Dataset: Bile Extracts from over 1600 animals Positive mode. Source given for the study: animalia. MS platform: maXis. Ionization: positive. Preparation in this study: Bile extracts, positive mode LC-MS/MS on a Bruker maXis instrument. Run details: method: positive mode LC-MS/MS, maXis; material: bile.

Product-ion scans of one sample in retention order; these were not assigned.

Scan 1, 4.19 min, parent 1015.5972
strong (>30%): 462.266 464.280 480.276
medium (5-30%): 337.251 463.270 465.283 481.281 482.287 498.288 499.291 516.298
weak (<5%): 466.278 522.285

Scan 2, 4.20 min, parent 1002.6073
strong (>30%): 464.281 465.285
medium (5-30%): 466.282 482.291 483.295

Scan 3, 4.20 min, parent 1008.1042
strong (>30%): 464.282 465.284 482.291
medium (5-30%): 462.264 463.267 466.282 467.285 480.277 481.279 483.292 484.293 498.287 499.292 500.301 501.304 516.296 517.302 522.286 999.600 1000.604
weak (<5%): 523.286

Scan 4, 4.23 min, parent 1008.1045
strong (>30%): 464.281 465.287 482.291
medium (5-30%): 462.267 463.269 466.284 467.283 480.279 481.279 483.296 484.291 498.288 499.293 500.301 501.305 516.299 517.305 522.283 523.288 999.597 1000.606

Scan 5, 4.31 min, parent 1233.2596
strong (>30%): 464.280 465.282 482.293 500.303 999.609
medium (5-30%): 466.281 483.299 484.295 501.308 502.302 966.600 967.600 1000.597 1001.608

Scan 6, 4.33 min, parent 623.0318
strong (>30%): 477.990 540.006 558.014 623.031
medium (5-30%): 289.943 331.956 351.959 393.970 413.978 415.972 455.986 457.987 475.995 478.985 541.010
weak (<5%): 287.949 290.932 311.948

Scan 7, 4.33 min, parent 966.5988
strong (>30%): 464.281 465.284
medium (5-30%): 466.282 482.288
weak (<5%): 339.268 415.318

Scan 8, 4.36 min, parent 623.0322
strong (>30%): 477.988 540.006 558.017 623.032
medium (5-30%): 125.994 289.943 331.952 351.963 353.953 373.966 393.970 413.980 415.971 455.988 457.980 475.994 478.990 541.007
weak (<5%): 204.977 333.946 395.966 559.018

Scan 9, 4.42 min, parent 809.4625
strong (>30%): 217.123 292.154 464.282
medium (5-30%): 159.081 189.130 218.127 293.160 339.268 464.199 465.283 466.276
weak (<5%): 201.166 208.067

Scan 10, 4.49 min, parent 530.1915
strong (>30%): 105.073 126.023 131.088 145.103 157.105 404.193 405.177 530.190
medium (5-30%): 107.089 117.070 119.087 121.104 129.074 130.077 133.104 141.072 143.089 145.071 147.117 159.120 169.102 171.117 173.133 183.121 185.134 187.149 199.149 201.163 208.067 213.126 213.164 227.178 367.296 406.181 477.259 518.213

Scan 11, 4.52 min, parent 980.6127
strong (>30%): 464.282
medium (5-30%): 465.285 466.284 482.293
weak (<5%): 462.264

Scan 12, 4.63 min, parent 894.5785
strong (>30%): 464.281
medium (5-30%): 465.285 466.284 482.292
weak (<5%): 339.271

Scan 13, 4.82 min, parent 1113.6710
strong (>30%): 502.297 504.312 520.308 522.323
medium (5-30%): 503.301 505.317 506.315 521.311 523.326 524.323 538.319 539.321 540.334 541.337 556.330 558.343

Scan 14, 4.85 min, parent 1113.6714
strong (>30%): 502.298 503.300 504.311 520.308 522.322
medium (5-30%): 505.316 506.316 521.309 523.323 538.322 539.324 540.336 541.330 556.330 558.346
weak (<5%): 253.198 334.201 524.325 557.329

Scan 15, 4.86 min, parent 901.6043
strong (>30%): 253.195 271.205 379.261 397.272 415.282
medium (5-30%): 254.201 272.210 297.184 305.227 333.256 361.251 380.265 381.314 398.276 399.324 416.286
weak (<5%): 255.209 381.270

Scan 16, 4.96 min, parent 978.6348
strong (>30%): 516.312 517.317 534.324
medium (5-30%): 253.195 335.272 391.298 518.316 535.326 552.336 553.338 570.345
weak (<5%): 255.213

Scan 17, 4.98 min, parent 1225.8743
strong (>30%): 355.263 373.271
medium (5-30%): 356.267 374.275 391.281 799.576 817.576 818.579

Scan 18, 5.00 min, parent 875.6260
strong (>30%): 355.262 413.303 414.307 431.314
medium (5-30%): 356.266 373.271 374.276 395.294 432.317
weak (<5%): 415.312

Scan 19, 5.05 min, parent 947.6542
strong (>30%): 411.288 429.299 482.346 483.351
medium (5-30%): 253.194 399.328 412.290 413.304 414.307 417.335 425.305 427.285 430.301 431.313 432.318 443.316 445.293 447.309 484.357 487.301 502.295
weak (<5%): 334.204 383.329 428.288 464.282

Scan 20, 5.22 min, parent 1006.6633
strong (>30%): 504.312 505.315
medium (5-30%): 248.097 379.295 441.332 459.345 489.317 506.319 522.324 539.299
weak (<5%): 460.347 490.318

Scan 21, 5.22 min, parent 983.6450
strong (>30%): 463.285 481.296
medium (5-30%): 383.329 401.338 413.303 414.309 431.314 432.317 462.267 464.289 465.287 480.277 482.300 483.298
weak (<5%): 402.344

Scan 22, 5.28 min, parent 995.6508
strong (>30%): 463.287 481.297
medium (5-30%): 401.339 425.303 427.317 443.316 445.331 462.267 464.291 465.287 482.302 483.298
weak (<5%): 255.211 383.330 409.309 444.319 480.279

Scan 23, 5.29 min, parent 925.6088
strong (>30%): 355.262 463.286 464.290 481.297
medium (5-30%): 356.266 373.273 374.276 401.340 462.262 465.284 482.301
weak (<5%): 483.296

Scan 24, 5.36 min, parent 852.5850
strong (>30%): 148.063 342.226
medium (5-30%): 130.052 177.166 195.175 343.230 463.285
weak (<5%): 462.266

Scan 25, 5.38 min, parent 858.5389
strong (>30%): 148.062 342.226
medium (5-30%): 130.052 177.165 195.175 343.229 463.283
weak (<5%): 462.267

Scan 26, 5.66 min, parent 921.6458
strong (>30%): 407.293 408.297
medium (5-30%): 425.304 443.313
weak (<5%): 409.300 461.324

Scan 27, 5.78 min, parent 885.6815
strong (>30%): 363.304 367.297 381.313 385.309 397.309 415.320
medium (5-30%): 127.113 213.165 227.177 253.196 255.212 271.204 281.225 295.245 349.288 364.306 368.301 369.280 382.317 386.313 395.294 398.311 399.324 400.329 409.307 410.311 411.319 413.303 416.323 420.305 427.319 468.365
weak (<5%): 251.180 350.291 379.297 414.309

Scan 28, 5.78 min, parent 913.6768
strong (>30%): 397.308 409.309 410.312 415.319 427.318
medium (5-30%): 227.180 253.195 255.211 295.241 395.292 398.312 399.316 407.293 408.298 411.319 413.303 416.320 425.299 428.323 429.333 480.346
weak (<5%): 379.297 481.345

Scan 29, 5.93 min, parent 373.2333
strong (>30%): 373.231
medium (5-30%): 133.101 135.120 145.104 147.122 148.006 159.121 183.118 371.223
weak (<5%): 95.091 105.069 107.089 110.109 126.020 129.065 130.046 148.122 157.101 161.123 169.100 171.117 173.102 173.135 175.151 177.128 185.131 197.130 202.097 206.195 207.207 209.134 255.116 267.197 281.190 355.273 371.179

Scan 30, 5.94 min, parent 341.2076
strong (>30%): 95.088 105.073 107.091 117.073 119.090 120.093 121.107 122.103 123.114 130.052 131.085 133.105 134.101 135.119 141.076 143.087 145.096 146.102 147.106 147.122 148.061 159.121 169.100 170.112 171.118 173.100 174.129 175.138 183.121 185.133 186.128 197.132 211.152 214.154 324.230 341.204

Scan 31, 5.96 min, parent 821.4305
strong (>30%): 469.363 470.368 645.396
medium (5-30%): 199.022 646.400 821.428
weak (<5%): 471.371 647.402

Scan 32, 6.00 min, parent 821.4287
strong (>30%): 469.364 645.397
medium (5-30%): 184.074 199.022 362.234 392.240 393.247 411.292 429.295 445.267 469.286 470.366 471.367 504.341 505.349 646.396 821.431
weak (<5%): 389.232

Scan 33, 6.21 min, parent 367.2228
strong (>30%): 119.090 121.103 126.022 131.083 137.136 143.082 145.100 146.098 148.117 158.101 163.144 185.132 186.123 213.160 255.204 288.198 324.322 365.270 367.228
medium (5-30%): 122.091 129.069 133.104 134.103 141.060 147.122 157.101 160.116 174.120 175.141 189.167 246.188 257.224 305.185 309.279 314.210 349.232

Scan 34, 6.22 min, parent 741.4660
strong (>30%): 421.231
medium (5-30%): 321.143 422.235

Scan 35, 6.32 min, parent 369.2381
strong (>30%): 95.080 95.093 105.070 107.088 119.088 120.088 121.099 123.118 133.107 145.105 147.115 157.095 159.113 173.125 174.133 175.127 177.165 185.127 189.167 201.170 205.116 208.132 210.137 215.157 232.121 264.261 287.204 307.224 322.225 322.273 327.229 340.287 351.236 352.262 367.202 367.236

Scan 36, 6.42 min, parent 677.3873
strong (>30%): 501.354 502.358
medium (5-30%): 503.359 677.385
weak (<5%): 499.338

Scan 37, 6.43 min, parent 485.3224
strong (>30%): 485.322
medium (5-30%): 483.306
weak (<5%): 104.109 109.104 133.100 173.098 184.073 255.165 255.213 464.293 467.303 482.300 483.135

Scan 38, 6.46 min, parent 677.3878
strong (>30%): 501.353
medium (5-30%): 499.337 502.356 503.358 677.384
weak (<5%): 184.075

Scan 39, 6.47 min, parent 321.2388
strong (>30%): 321.238
medium (5-30%): 105.072 107.092 111.047 122.093 123.071 135.081 138.073 145.104 148.034 149.138 153.082 157.102 172.138 204.147 232.146 262.219 263.177
weak (<5%): 125.062 158.104 161.090 228.097

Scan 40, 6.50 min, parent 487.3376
strong (>30%): 487.337
medium (5-30%): 485.321
